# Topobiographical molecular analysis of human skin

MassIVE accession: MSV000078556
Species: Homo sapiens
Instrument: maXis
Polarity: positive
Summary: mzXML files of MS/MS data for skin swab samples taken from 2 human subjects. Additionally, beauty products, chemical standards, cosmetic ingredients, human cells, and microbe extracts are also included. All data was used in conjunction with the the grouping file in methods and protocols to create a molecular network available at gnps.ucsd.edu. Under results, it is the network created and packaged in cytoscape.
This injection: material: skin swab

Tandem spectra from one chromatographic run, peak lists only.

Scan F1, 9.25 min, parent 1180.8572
strong (>30%): 309.2776
medium (5-30%): 109.1016 233.0823 307.2602 308.2647 310.2795 311.2882 365.1230 387.7762 471.1428 476.2357 485.3511 521.2188 552.4940 569.3316 592.3588 599.4543 643.5316 1177.8627
weak (<5%): 97.0961 181.1586 250.8998 354.2986 366.1314 395.1991 605.5034 797.4390 840.7189

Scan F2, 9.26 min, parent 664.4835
strong (>30%): 365.1339
medium (5-30%): 115.1108 135.1075 145.1194 173.1534 231.1956 234.1813 239.2324 267.1580 269.2422 325.1958 347.2704 349.1606 366.1340 395.3756 488.3605 551.3209 655.9975 656.4949 657.0082 658.9833 659.4789 661.4625 661.5034 661.5217 661.6074

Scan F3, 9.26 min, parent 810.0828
strong (>30%): 283.2617 365.1332 366.1340
medium (5-30%): 107.9646 115.1107 117.0905 163.0763 173.1529 174.1548 231.1940 243.9356 257.0783 284.2625 337.1017 365.2828 367.1413 407.3097 449.3490 472.8489 473.3575 487.3154 493.4029 506.3210 517.2865 559.3615 623.4094 806.6031 808.0879

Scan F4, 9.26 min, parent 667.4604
strong (>30%): 365.1346 664.5067 665.0098 665.5151
medium (5-30%): 115.1109 117.0900 147.1165 173.1503 174.1526 203.1249 223.1527 227.1352 231.1955 238.1543 243.1723 255.1597 272.1976 283.2512 299.7306 311.2265 319.2285 325.1973 337.1046 366.1408 655.9909 656.4984 657.0081 665.1603

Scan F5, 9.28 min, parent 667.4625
strong (>30%): 664.5081 665.0071 665.5104
medium (5-30%): 115.1089 117.0882 173.1500 174.1561 175.1313 231.1912 233.1717 269.7159 365.1353 655.9948 656.4954 656.9997 658.4688 658.9711 665.5630
weak (<5%): 118.9745 125.0973 141.1117 215.1503 289.2364 291.2199 295.1990 313.2060 325.1959 328.2563

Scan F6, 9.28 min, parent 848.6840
strong (>30%): 121.0968 183.1011 281.2433 282.2418 283.2603 284.2628 337.1130 365.1345 371.0992 764.5523 845.6086
medium (5-30%): 109.0973 121.0654 137.1323 141.1637 148.9329 221.0636 225.0991 254.1506 263.2349 271.7048 323.2982 388.7867 461.3718 482.3115 577.5159 589.4731 846.5991

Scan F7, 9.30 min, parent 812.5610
strong (>30%): 365.1348 809.6135 810.1161 810.6179
medium (5-30%): 115.1104 117.0899 173.1523 174.1560 175.1316 214.1508 233.1770 283.2629 289.2370 337.1020 366.1377 367.1416 369.2561 371.2339 386.3125 776.5557 793.5591 801.1069 802.1003 808.6857 809.0980 809.5166 809.7028 810.7816

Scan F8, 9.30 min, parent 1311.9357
strong (>30%): 117.0896 141.0879 173.1499 198.0449 236.9158 249.1105 281.1378 291.2138 331.0162 337.2086 361.1980 365.1193 406.8193 450.3557 483.2061 510.0711 528.4641 553.9985 604.2083 605.8466 701.4758 730.5263 775.5809 804.3859 868.5974 904.1637 953.6592 1309.9623

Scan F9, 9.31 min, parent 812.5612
strong (>30%): 365.1334 809.6120 810.1154 810.6155
medium (5-30%): 115.1101 173.1499 231.1924 283.2614 337.1042 366.1359 499.3341
weak (<5%): 117.0875 233.1755 261.1093 284.2628 338.1007 424.3397 429.2794 500.3461 801.1057 801.6092 802.5972 803.5829 808.6899 809.1009 810.5413 810.8797 811.0074

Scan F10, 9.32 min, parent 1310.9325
strong (>30%): 116.1163 117.0974 123.1149 173.1512 175.1297 277.1388 315.0910 338.1003 340.1982 366.1365 372.1777 375.3295 398.3430 413.8917 417.8407 477.1335 492.4146 552.2502 587.4374 591.3664 609.4345 680.5339 737.0597 738.6150 874.9497 1188.2283 1307.9781 1308.9994

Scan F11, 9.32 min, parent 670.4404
strong (>30%): 666.9870 667.4878 667.9878
medium (5-30%): 173.1514 658.9773 668.4876
weak (<5%): 115.1081 117.0894 214.1548 245.1415 272.1960 301.2174 325.1995 332.1533 359.2173 359.2609 365.1313 371.2371 427.2880 485.3411 503.3498 559.3853 601.4318 658.4754 659.4760 666.5206 667.5867

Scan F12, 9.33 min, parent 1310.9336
strong (>30%): 115.1118 116.1118 117.0886 133.0880 141.0666 173.1487 175.1342 261.1098 262.2805 269.8754 281.2510 310.2778 323.2670 467.3172 477.2068 505.3896 521.3354 654.5238 674.5317 686.2205 689.6204 719.5038 801.7039 834.5944 868.4097 946.4217 1145.8270 1308.9297

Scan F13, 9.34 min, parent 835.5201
strong (>30%): 309.2723 310.2810 337.1018 365.1348 381.1016 549.6410 832.6824
medium (5-30%): 101.0575 157.1192 161.1318 164.0802 173.1483 239.1980 268.9128 269.1802 297.2292 343.1509 368.1266 370.1702 376.2540 535.4476 581.4304 608.3428 711.4169 818.6295 831.6119 832.6084 833.5947

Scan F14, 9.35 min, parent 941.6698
strong (>30%): 119.1002 174.1549 283.2602 289.2360 299.2312 313.2690 335.2180 337.1049 365.1301 366.1356 602.4462 681.4537 685.4592 686.4554 805.5557 860.1400 937.7636 938.6981 938.7379 939.6096 939.6925
medium (5-30%): 109.0627 125.0963 135.0772 241.2010 298.7403 441.1384 629.4826

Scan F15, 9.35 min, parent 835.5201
strong (>30%): 153.1278 206.8734 273.1385 309.2763 311.3542 365.1341 495.2903 509.2995 661.4807 709.4103 831.6017 832.6011 833.5950 833.7137
medium (5-30%): 105.0699 123.9479 144.0935 267.1164 283.2592 398.2794 401.3324 437.3134 443.9993 491.3033 499.3653 507.2018 519.3994 581.3623

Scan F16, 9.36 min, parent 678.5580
strong (>30%): 337.1021 365.1335 366.1379
medium (5-30%): 227.1962 255.2281 283.2610 284.2653 338.1066 379.2393 676.6086
weak (<5%): 115.1100 123.9369 133.0950 153.0835 173.1494 185.1349 203.1727 214.1568 231.1933 252.1606 336.2566 339.0976 361.2270 361.2663 367.1325 663.4426 675.4964 675.6152

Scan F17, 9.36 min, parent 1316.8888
strong (>30%): 1312.0026 1313.0040 1313.9741 1314.9730
medium (5-30%): 115.1051 163.0988 209.1617 233.0819 238.9277 249.1295 262.2678 272.8823 289.2292 327.2724 365.1348 378.1348 430.2617 439.2238 517.2720 523.4854 569.0366 579.2693 621.4443 636.5120 959.2982 979.4589 1223.1934 1312.9043

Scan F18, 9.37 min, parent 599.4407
strong (>30%): 365.1367 411.3615 412.3631
medium (5-30%): 105.0326 109.0611 121.1009 195.1026 261.1118 267.2277 269.2544 277.1781 295.1917 296.1922 301.1569 327.2857 441.3013
weak (<5%): 107.0490 135.1190 149.1327 195.1329 255.2302 309.2799 317.1700 324.0342 326.2837 414.3751 453.3207 581.4791

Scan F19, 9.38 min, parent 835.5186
strong (>30%): 109.1006 125.0466 141.1170 175.1331 185.1412 193.0915 195.0996 201.1130 214.9674 222.1654 257.1005 269.0839 309.2774 310.2819 312.2965 416.2551 439.1176 441.2032 472.3274 495.2915 508.2973 525.3507 563.3574 564.3609 581.4349 709.4184 831.8158 832.6064

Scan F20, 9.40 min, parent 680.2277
strong (>30%): 337.1039 365.1342
medium (5-30%): 283.2617 338.1071 366.1384 367.1395 678.5803
weak (<5%): 153.0889 177.1222 214.1517 233.0783 241.2240 255.2298 256.2300 284.2704 285.2843 309.2748 379.2452 397.2774 423.1868 469.3304 626.1385 662.5671 663.4546 676.6069 677.4736 677.5673 677.6069

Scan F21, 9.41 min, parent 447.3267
strong (>30%): 149.0221 167.0321
medium (5-30%): 121.0253 141.1629 150.0253 168.0337 242.9177 260.2433 337.2416 365.1347
weak (<5%): 107.9630 142.1659 149.0492 185.1133 192.9414 195.1259 198.1989 203.0055 210.2009 261.1068 307.1830 311.2734 395.3328 404.0732 406.3625 445.3015

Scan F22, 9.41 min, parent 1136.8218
strong (>30%): 309.2758
medium (5-30%): 95.0826 97.0626 127.0750 133.0813 203.0650 257.0459 266.8857 301.1222 310.2810 311.2833 365.1324 386.2111 393.0986 421.3102 508.4114 522.6100 527.5598 563.5012 574.9707 599.5435 681.4743 814.5737 867.7133 903.6142 1121.8815 1134.8375 1134.8978

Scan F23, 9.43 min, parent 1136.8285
strong (>30%): 309.2756
medium (5-30%): 121.1048 239.1492 310.2819 365.1403 371.8481 439.3534 501.1844 532.4119 576.4261 659.5548 825.6998 976.3386 984.1318 1132.8213 1134.7848 1134.8557
weak (<5%): 135.1212 162.1330 207.1711 269.2035 275.1863 285.2407 335.2826 337.1013 502.1864 561.4545 841.7446

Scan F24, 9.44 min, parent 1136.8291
strong (>30%): 309.2784 310.2809
medium (5-30%): 261.1059 311.2895 317.1770 365.1271 1132.7908
weak (<5%): 123.0820 124.1252 165.1698 191.1742 201.8602 203.1758 265.2589 281.2450 283.2759 308.2681 321.1194 341.8729 347.1683 352.1873 370.1940 491.4010 537.4565 587.4461 643.4587 690.4524 878.6949

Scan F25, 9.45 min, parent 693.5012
strong (>30%): 167.0995 174.1577 175.1318 255.2293 270.2975 353.0779 365.1324 381.1022 411.3520 425.4098 458.3917 649.4689 676.6572 685.0289 685.5406 685.6234 690.5046 690.5573 690.6187 691.4590 691.5640 691.6349
medium (5-30%): 117.0868 171.0989 280.2634 407.3576 435.2792 684.9973

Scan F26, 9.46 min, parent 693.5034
strong (>30%): 115.0275 115.0640 173.0804 230.9627 255.1276 267.0446 283.1511 323.1728 333.0598 352.9333 364.9869 380.9596 387.1093 411.0971 437.4907 639.7401 684.7474 685.2392 686.7468 687.2114 689.2526 690.2421 691.2393 691.2985 691.3362
medium (5-30%): 219.0432 395.1855 452.1633

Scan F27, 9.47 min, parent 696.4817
strong (>30%): 693.2463 693.7502
medium (5-30%): 115.0632 117.0416 173.0807 175.0626 193.0764 237.0653 241.1039 245.1330 256.1266 289.1253 336.9679 355.1398 364.9902 369.1120 378.0830 380.9514 387.1148 411.1979 663.3628 677.2318 679.2081 684.7435 687.7129 693.6557 694.2543 694.7511

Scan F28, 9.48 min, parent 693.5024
strong (>30%): 101.0520 115.0268 115.0641 117.0439 173.0808 174.0842 175.0592 231.1000 233.0720 255.1304 364.9807 380.9607 543.1663 684.7429 685.2460 685.7410 688.7542 690.2129 690.3321 691.2910
medium (5-30%): 101.0309 299.1281 350.9928 381.9521 423.1803 619.2059 687.2189 687.7227

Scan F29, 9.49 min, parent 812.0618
strong (>30%): 809.2857 809.7884 810.2878
medium (5-30%): 115.0643 117.0434 173.0813 175.0603 231.0974 233.0771 283.1472 364.9877 429.1010 643.2642
weak (<5%): 174.0807 183.0219 237.1328 284.1497 289.1160 335.1600 336.9669 365.9915 415.1618 471.6603 800.7773 803.7666 808.1434 808.3547 810.4805

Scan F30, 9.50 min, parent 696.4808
strong (>30%): 693.5283 694.0300 694.5327
medium (5-30%): 115.1100 117.0887 173.1518 175.1324 685.0109 685.5168
weak (<5%): 174.1548 231.1948 233.1705 249.2050 255.2301 270.2177 272.1922 281.2515 298.7369 327.7620 337.0974 381.1039 679.4534 686.0135 687.9947 689.9139 693.1607 693.6031 694.2330

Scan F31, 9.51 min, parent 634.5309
strong (>30%): 255.2301 283.2620
medium (5-30%): 137.0601 141.1140 157.1269 175.1324 180.1831 199.1698 221.1375 225.0364 227.1981 241.2691 256.2335 257.2406 282.2560 284.2705 285.2705 294.9359 297.2914 337.1058 337.2310 338.1058 339.2945 415.3696 433.3539 617.5203 631.5059 632.5832

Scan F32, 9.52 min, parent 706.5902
strong (>30%): 364.9878
medium (5-30%): 283.1437 365.9872
weak (<5%): 104.9910 117.0417 163.0081 174.0875 180.0918 227.1053 232.9821 239.0682 255.1265 275.0030 280.0694 284.1467 309.1537 310.1590 311.1725 312.1722 336.9669 365.1627 366.9904 393.1534 395.0673 551.1691 703.2201 703.3553 704.3160

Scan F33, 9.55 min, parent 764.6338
strong (>30%): 283.0337 762.0689
medium (5-30%): 88.9856 121.0051 123.0203 124.9921 144.9809 152.9334 173.0153 204.9365 252.9651 284.0362 336.8362 357.9840 364.8368 373.8623 379.9312 416.0318 420.8898 437.9801 444.9366 444.9660 484.8976 586.9922 631.9919 697.9193 762.9622 763.0699

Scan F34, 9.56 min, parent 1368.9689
strong (>30%): 99.0388 101.0548 107.9174 117.0428 173.0817 175.0617 235.0375 246.0238 251.0691 254.9580 321.0964 364.9839 365.9959 393.0309 537.2807 587.2440 638.7800 641.1434 705.2788 773.2446 801.3725 811.2252 928.1398 964.8546 1210.3529 1224.9536 1261.9054 1365.7883

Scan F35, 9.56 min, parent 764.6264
strong (>30%): 283.1467 762.3655
medium (5-30%): 93.0321 95.0445 109.0586 115.0609 127.0575 173.0792 185.0414 215.0663 220.1242 227.0372 233.0730 255.1263 263.0125 269.0296 271.0417 284.1475 307.1343 309.0059 311.1726 336.9655 347.1131 378.7209 509.1167 680.7019 761.3666 762.2626

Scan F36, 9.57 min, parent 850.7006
strong (>30%): 283.1454 284.1532
medium (5-30%): 94.0279 105.0235 117.0416 166.0623 175.0582 213.0422 233.0863 243.8400 270.1033 271.0057 285.1517 324.1669 328.7965 332.9726 343.0219 355.9156 364.9883 423.1703 496.1754 510.1011 549.2382 847.2578 847.3315 847.3889 848.2617 848.3372

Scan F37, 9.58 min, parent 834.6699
strong (>30%): 309.2767
medium (5-30%): 95.0867 163.1471 214.1569 217.1993 247.0628 269.2458 269.7190 283.2589 297.2639 310.2801 311.2175 327.7583 337.1001 353.2361 365.1297 399.3039 429.0832 498.4108 546.4256 677.5308 729.3829 747.5846 817.6866 831.5914 831.7056 832.5814 832.7208

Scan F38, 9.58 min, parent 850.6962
strong (>30%): 283.2604 284.2646
medium (5-30%): 95.0886 111.0378 112.0878 117.0888 179.1064 255.2482 292.6952 299.0663 305.1689 333.1650 337.1021 365.1294 414.8185 469.3530 487.2796 491.0876 536.4655 577.3648 579.4993 595.3998 778.9351 846.6760 847.5915 847.6482 848.1846 848.6853

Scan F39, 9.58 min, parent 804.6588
strong (>30%): 95.0848 115.1094 121.0993 123.1171 149.0226 163.0684 173.1490 231.1961 233.1759 241.1980 281.2453 282.2522 283.2579 291.2281 298.7363 319.2620 323.1387 337.0997 351.2398 365.1352 393.3629 405.3173 489.3137 524.4731 753.3087 789.6867 802.5978 802.6488

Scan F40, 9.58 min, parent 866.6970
strong (>30%): 255.2290 283.2623
medium (5-30%): 95.0839 159.1144 169.1875 205.1186 219.1168 261.1133 270.2221 277.9304 279.2312 284.2680 285.2701 312.2968 313.2023 337.1037 343.1549 365.1328 480.3658 538.4105 715.5585 719.4141 734.5682 782.5460 855.5983 862.7185 864.6486 864.7388

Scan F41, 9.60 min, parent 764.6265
strong (>30%): 283.2611
medium (5-30%): 121.1028 141.1166 242.2030 284.2649 285.2679 289.2400 309.2770 365.1309 545.4031 761.5498 761.6021 762.6799
weak (<5%): 123.0832 123.1173 175.1326 235.1632 239.1249 243.9357 251.0460 261.0913 313.1993 358.3594 466.0045 521.4574 603.4625 761.6783 762.5596

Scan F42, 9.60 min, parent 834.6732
strong (>30%): 309.2783 310.2784 832.6948 832.7320
medium (5-30%): 111.1134 149.0665 163.0738 163.1449 173.1491 177.0956 269.2169 286.0132 289.2298 298.7368 309.1416 311.2872 337.0963 365.1340 421.9930 425.2994 617.5115 630.5484 688.4901 830.1242 831.5955 831.6682 831.7194 832.5974

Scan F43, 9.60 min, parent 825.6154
strong (>30%): 165.0908 173.1507 255.2296 261.1202 269.2463 279.0855 306.1740 307.0734 310.0932 337.1037 365.1305 509.4531 809.6163 821.6865 822.5689 823.5125 823.6846
medium (5-30%): 133.0816 217.0356 220.1455 270.2520 297.2825 318.1304 482.9016 551.5159 588.4683 690.4947 761.6381

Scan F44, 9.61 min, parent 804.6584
strong (>30%): 95.0842 219.2060 281.2427 283.2596
medium (5-30%): 99.0769 111.0799 131.0390 173.1477 193.1223 214.1485 214.1921 269.7292 282.2497 308.2682 309.7115 345.2374 358.2087 365.1324 463.3496 562.5305 585.4547 633.5571 698.4854 787.6492 801.5852 801.6652 802.5924 802.6726

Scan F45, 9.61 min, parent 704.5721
strong (>30%): 365.1337
medium (5-30%): 163.0741 281.2462 309.2777 343.1529 366.1396 702.6289
weak (<5%): 95.0868 105.0311 109.0982 113.0625 141.1113 157.1171 214.1659 225.1559 225.1848 229.1983 261.1097 301.2159 311.2887 344.1496 349.2646 360.1681 367.1443 379.2342 434.2181 519.4320 700.6104

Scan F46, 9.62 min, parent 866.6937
strong (>30%): 255.2288 256.2337 283.2611 365.1478
medium (5-30%): 111.1155 177.1326 217.0707 227.1988 228.2031 253.2071 257.1452 257.2303 261.1008 281.0785 281.2018 284.2694 316.0132 323.2178 336.7678 337.1021 417.1873 549.4738 571.3163 629.4852 721.5443 818.5919 863.1805 864.7385

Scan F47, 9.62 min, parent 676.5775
strong (>30%): 337.1042 365.1343
medium (5-30%): 115.1117 173.1507 255.2282 269.2482 281.2448 283.2615 338.1079 343.1540 366.1376 588.4586
weak (<5%): 105.0361 106.0382 133.0800 149.0581 157.1096 163.0727 174.1473 185.1136 248.2333 251.1518 282.2425 284.2601 309.2811 591.4926 673.4947 674.5931

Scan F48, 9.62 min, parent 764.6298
strong (>30%): 283.2611
medium (5-30%): 107.9611 111.0820 121.1005 149.1320 165.0882 171.0912 233.1725 255.2359 256.2446 269.7129 281.2472 284.2648 309.1310 310.2786 323.2919 328.2556 331.2341 365.1313 543.0621 565.4304 575.4820 760.6641 761.5615 761.6205 761.6694 762.5490 762.6664

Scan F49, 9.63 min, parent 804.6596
strong (>30%): 243.9437 281.2450 283.2590 337.1002 365.1357 801.6905 802.0924 802.5707 802.6085
medium (5-30%): 97.0685 123.1171 127.0728 149.1310 165.0878 208.9058 243.1697 289.1818 295.2550 307.2532 337.2891 343.1578 493.4169 523.4579 630.5389 678.9957 800.6031 801.5871 802.5930

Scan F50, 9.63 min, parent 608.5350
strong (>30%): 262.2509 267.1552 573.5450 590.5449 591.5505
medium (5-30%): 123.9413 131.0661 149.1195 177.0893 213.1136 214.1531 220.2010 249.1452 250.2516 267.7764 272.7049 280.2658 295.1526 295.1867 297.2980 328.3260 343.9082 560.5462 572.5408 592.5506 605.5087 606.5209 606.5674

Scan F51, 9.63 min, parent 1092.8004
strong (>30%): 309.2762 310.2817
medium (5-30%): 97.0979 253.1181 273.2666 311.2822 774.4688
weak (<5%): 97.0607 111.0776 133.0996 135.1142 283.2654 294.1765 328.9217 351.1428 363.1657 414.8143 472.2041 477.3853 526.4233 533.4119 586.2958 588.4592 692.5792 955.6622 1054.9535 1089.9285 1091.2941
